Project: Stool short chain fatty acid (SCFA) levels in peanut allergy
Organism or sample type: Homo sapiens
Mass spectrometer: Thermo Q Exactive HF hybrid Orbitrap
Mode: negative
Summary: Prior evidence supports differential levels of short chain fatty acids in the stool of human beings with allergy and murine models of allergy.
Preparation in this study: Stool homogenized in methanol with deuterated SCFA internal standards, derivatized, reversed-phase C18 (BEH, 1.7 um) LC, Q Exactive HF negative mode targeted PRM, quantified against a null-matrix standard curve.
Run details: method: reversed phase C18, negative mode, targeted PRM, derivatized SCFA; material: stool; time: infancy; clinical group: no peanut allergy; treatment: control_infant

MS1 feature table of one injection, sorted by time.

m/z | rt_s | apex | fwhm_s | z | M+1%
236.912 | 324 | 5.1e3 | 3 | - | -
259.909 | 325 | 6.6e3 | 17 | - | -
171.831 | 325 | 6.5e3 | 2 | - | -
203.844 | 325 | 5.6e3 | 3 | - | -
243.087 | 325 | 6.4e3 | 6 | - | -
345.864 | 325 | 6.0e3 | 6 | - | -
290.903 | 325 | 9.4e3 | 69 | - | -
202.918 | 325 | 6.0e3 | 3 | - | -
384.862 | 325 | 5.8e3 | 4 | - | -
355.855 | 325 | 5.4e3 | 4 | - | -
332.932 | 325 | 5.3e3 | 2 | - | -
411.881 | 326 | 5.8e3 | 3 | - | -
174.914 | 326 | 1.3e4 | 3 | - | -
246.923 | 326 | 5.9e3 | 9 | - | -
182.921 | 326 | 1.1e4 | 2 | - | -
171.831 | 326 | 8.1e3 | 3 | - | -
226.900 | 327 | 6.6e3 | 5 | - | -
195.810 | 327 | 5.8e3 | 6 | - | -
231.087 | 327 | 5.5e3 | 2 | - | -
201.906 | 327 | 6.4e3 | 15 | - | -
207.984 | 327 | 5.7e3 | 7 | - | -
159.886 | 327 | 5.2e3 | 8 | - | -
355.893 | 327 | 5.7e3 | 3 | - | -
390.892 | 327 | 5.4e3 | 5 | - | -
295.905 | 328 | 6.6e3 | 3 | - | -
182.921 | 328 | 1.2e4 | 3 | - | -
180.930 | 328 | 1.0e4 | 4 | - | -
168.948 | 328 | 9.3e3 | 9 | - | -
202.960 | 328 | 5.3e3 | 4 | - | -
228.994 | 328 | 5.2e3 | 3 | - | -
207.012 | 328 | 1.5e4 | 5 | - | -
323.909 | 328 | 9.9e3 | 51 | - | -
236.759 | 328 | 7.0e3 | 21 | - | -
163.039 | 328 | 6.1e3 | 8 | - | -
194.927 | 328 | 5.4e3 | 4 | - | -
225.001 | 328 | 5.3e3 | 6 | - | -
190.014 | 329 | 7.3e3 | 3 | - | -
255.033 | 329 | 6.5e3 | 23 | - | -
196.946 | 329 | 1.6e4 | 96 | - | -
160.914 | 329 | 8.6e3 | 4 | - | -
379.922 | 329 | 6.7e3 | 15 | - | -
269.906 | 329 | 5.4e3 | 2 | - | -
161.045 | 329 | 5.2e3 | 3 | - | -
436.978 | 329 | 1.3e4 | 4 | - | -
324.954 | 329 | 1.1e4 | 4 | - | -
389.892 | 329 | 5.6e3 | 4 | - | -
174.914 | 329 | 1.5e4 | 3 | - | -
236.936 | 329 | 6.5e3 | 9 | - | -
242.887 | 329 | 5.3e3 | 2 | - | -
155.070 | 329 | 5.3e3 | 4 | - | -
354.957 | 329 | 5.2e3 | 5 | - | -
463.896 | 329 | 5.1e3 | 5 | - | -
360.043 | 330 | 2.8e4 | 3 | - | -
411.894 | 330 | 8.9e3 | 25 | - | -
153.932 | 330 | 7.6e3 | 20 | - | -
292.870 | 330 | 7.0e3 | 18 | - | -
338.061 | 330 | 2.2e4 | 3 | - | -
323.964 | 330 | 2.1e4 | 3 | - | -
354.026 | 330 | 1.8e4 | 3 | - | -
322.035 | 330 | 1.2e4 | 3 | - | -
394.938 | 330 | 6.6e3 | 2 | - | -
230.766 | 330 | 2.4e4 | 72 | - | -
322.045 | 330 | 1.8e4 | 4 | - | -
282.026 | 330 | 1.1e4 | 4 | - | -
250.916 | 330 | 7.7e3 | 24 | - | -
438.874 | 330 | 7.0e3 | 25 | - | -
355.855 | 330 | 5.4e3 | 2 | - | -
160.914 | 331 | 8.5e3 | 2 | - | -
202.918 | 331 | 6.6e3 | 5 | - | -
161.893 | 331 | 8.5e3 | 28 | - | -
152.046 | 331 | 8.4e3 | 3 | - | -
387.876 | 331 | 6.8e3 | 7 | - | -
226.110 | 331 | 6.4e3 | 9 | - | -
345.864 | 331 | 5.8e3 | 8 | - | -
366.172 | 331 | 1.7e4 | 2 | - | -
182.921 | 331 | 1.2e4 | 3 | - | -
224.009 | 332 | 9.0e3 | 2 | - | -
200.919 | 332 | 8.2e3 | 28 | - | -
295.905 | 332 | 5.8e3 | 2 | - | -
216.889 | 332 | 5.4e3 | 3 | - | -
251.148 | 332 | 5.3e3 | 3 | - | -
190.014 | 332 | 1.1e4 | 8 | - | -
243.956 | 332 | 8.2e3 | 28 | - | -
199.097 | 332 | 7.6e3 | 44 | - | -
160.914 | 332 | 6.4e3 | 2 | - | -
319.984 | 332 | 6.0e3 | 8 | - | -
174.914 | 332 | 1.6e4 | 3 | - | -
244.948 | 332 | 1.1e4 | 90 | - | -
429.168 | 332 | 8.0e3 | 1 | - | -
162.912 | 332 | 6.6e3 | 17 | - | -
268.921 | 332 | 6.4e3 | 2 | - | -
235.861 | 332 | 1.1e4 | 4 | - | -
254.906 | 332 | 6.5e3 | 8 | - | -
187.060 | 332 | 6.0e3 | 12 | - | -
279.938 | 332 | 5.9e3 | 5 | - | -
195.063 | 332 | 5.6e3 | 1 | - | -
218.015 | 333 | 1.1e4 | 8 | - | -
280.927 | 333 | 6.5e3 | 7 | - | -
207.877 | 333 | 5.7e3 | 3 | - | -
178.025 | 333 | 5.7e3 | 5 | - | -
244.040 | 333 | 5.7e3 | 4 | - | -
277.940 | 333 | 1.1e4 | 7 | - | -
286.912 | 333 | 6.6e3 | 5 | - | -
373.905 | 333 | 5.8e3 | 2 | - | -
203.844 | 333 | 5.8e3 | 2 | - | -
267.924 | 333 | 6.5e3 | 7 | - | -
344.102 | 333 | 5.8e3 | 3 | - | -
198.885 | 333 | 5.8e3 | 1 | - | -
297.153 | 333 | 5.1e3 | 2 | - | -
248.029 | 333 | 2.0e4 | 8 | - | -
181.038 | 333 | 1.2e4 | 7 | - | -
182.921 | 333 | 8.4e3 | 2 | - | -
236.912 | 333 | 7.6e3 | 6 | - | -
231.087 | 333 | 7.0e3 | 10 | - | -
350.858 | 333 | 6.7e3 | 8 | - | -
228.994 | 333 | 6.4e3 | 4 | - | -
278.930 | 334 | 2.5e4 | 8 | - | -
220.923 | 334 | 7.3e3 | 10 | - | -
171.831 | 334 | 6.9e3 | 12 | - | -
376.904 | 334 | 6.9e3 | 23 | - | -
342.825 | 334 | 6.5e3 | 2 | - | -
222.911 | 334 | 6.5e3 | 24 | - | -
194.988 | 334 | 5.4e3 | 5 | - | -
371.121 | 334 | 1.4e4 | 3 | - | -
207.976 | 334 | 9.4e3 | 74 | - | -
273.098 | 334 | 6.1e3 | 6 | - | -
200.129 | 334 | 5.7e3 | 3 | - | -
419.205 | 334 | 9.5e3 | 4 | - | -
189.076 | 334 | 7.4e3 | 8 | - | -
325.907 | 334 | 7.2e3 | 18 | - | -
369.861 | 335 | 7.1e3 | 4 | - | -
309.856 | 335 | 6.0e3 | 6 | - | -
236.104 | 335 | 5.5e3 | 5 | - | -
174.996 | 335 | 1.5e4 | 4 | - | -
182.045 | 335 | 8.0e3 | 8 | - | -
345.902 | 335 | 6.7e3 | 8 | - | -
294.035 | 335 | 6.4e3 | 6 | - | -
279.110 | 335 | 1.3e4 | 3 | - | -
180.930 | 335 | 9.4e3 | 6 | - | -
266.910 | 335 | 7.2e3 | 32 | - | -
367.907 | 335 | 6.7e3 | 5 | - | -
417.925 | 335 | 6.1e3 | 7 | - | -
200.919 | 335 | 5.9e3 | 6 | - | -
342.105 | 335 | 5.3e3 | 1 | - | -
154.014 | 335 | 7.8e3 | 54 | - | -
168.948 | 335 | 7.1e3 | 2 | - | -
255.951 | 335 | 5.4e3 | 3 | - | -
225.062 | 335 | 5.4e3 | 2 | - | -
282.110 | 336 | 7.4e3 | 2 | - | -
235.862 | 336 | 9.5e3 | 3 | - | -
182.921 | 336 | 8.8e3 | 2 | - | -
161.045 | 336 | 5.6e3 | 3 | - | -
252.062 | 336 | 1.6e4 | 4 | - | -
174.914 | 336 | 1.4e4 | 3 | - | -
160.914 | 336 | 8.4e3 | 4 | - | -
462.879 | 336 | 5.5e3 | 6 | - | -
377.858 | 336 | 5.2e3 | 5 | - | -
364.079 | 337 | 1.0e4 | 4 | - | -
298.887 | 337 | 7.6e3 | 30 | - | -
414.116 | 337 | 1.9e4 | 3 | - | -
166.014 | 337 | 7.2e3 | 13 | - | -
450.077 | 337 | 7.2e3 | 4 | - | -
411.855 | 337 | 5.6e3 | 6 | - | -
166.926 | 338 | 1.2e4 | 27 | - | -
450.092 | 338 | 7.1e3 | 4 | - | -
171.831 | 338 | 7.1e3 | 3 | - | -
239.896 | 338 | 5.1e3 | 3 | - | -
391.897 | 338 | 5.6e3 | 2 | - | -
200.129 | 339 | 7.7e3 | 4 | - | -
166.907 | 339 | 6.7e3 | 10 | - | -
389.892 | 339 | 5.8e3 | 6 | - | -
246.923 | 339 | 5.2e3 | 3 | - | -
238.871 | 339 | 5.3e3 | 4 | - | -
296.890 | 340 | 1.1e4 | 61 | - | -
356.924 | 340 | 8.5e3 | 50 | - | -
329.137 | 340 | 6.5e3 | 2 | - | -
259.909 | 340 | 5.9e3 | 3 | - | -
384.863 | 340 | 5.4e3 | 3 | - | -
331.090 | 340 | 1.1e4 | 3 | - | -
168.948 | 340 | 8.9e3 | 4 | - | -
336.082 | 340 | 8.5e3 | 2 | - | -
160.914 | 340 | 7.3e3 | 3 | - | -
364.985 | 340 | 6.6e3 | 1 | - | -
269.097 | 340 | 2.0e4 | 3 | - | -
180.929 | 340 | 9.9e3 | 3 | - | -
369.861 | 340 | 6.2e3 | 5 | - | -
238.083 | 341 | 2.8e4 | 4 | - | -
249.905 | 341 | 9.5e3 | 11 | - | -
237.897 | 341 | 9.1e3 | 14 | - | -
159.886 | 341 | 5.2e3 | 6 | - | -
244.888 | 341 | 1.2e4 | 85 | - | -
160.914 | 341 | 9.6e3 | 3 | - | -
235.861 | 341 | 9.1e3 | 5 | - | -
288.901 | 341 | 8.3e3 | 3 | - | -
179.980 | 341 | 7.9e3 | 17 | - | -
292.987 | 341 | 1.3e4 | 10 | - | -
187.097 | 341 | 1.3e4 | 89 | - | -
365.889 | 341 | 1.0e4 | 22 | - | -
274.960 | 341 | 9.5e3 | 63 | - | -
400.910 | 341 | 8.8e3 | 26 | - | -
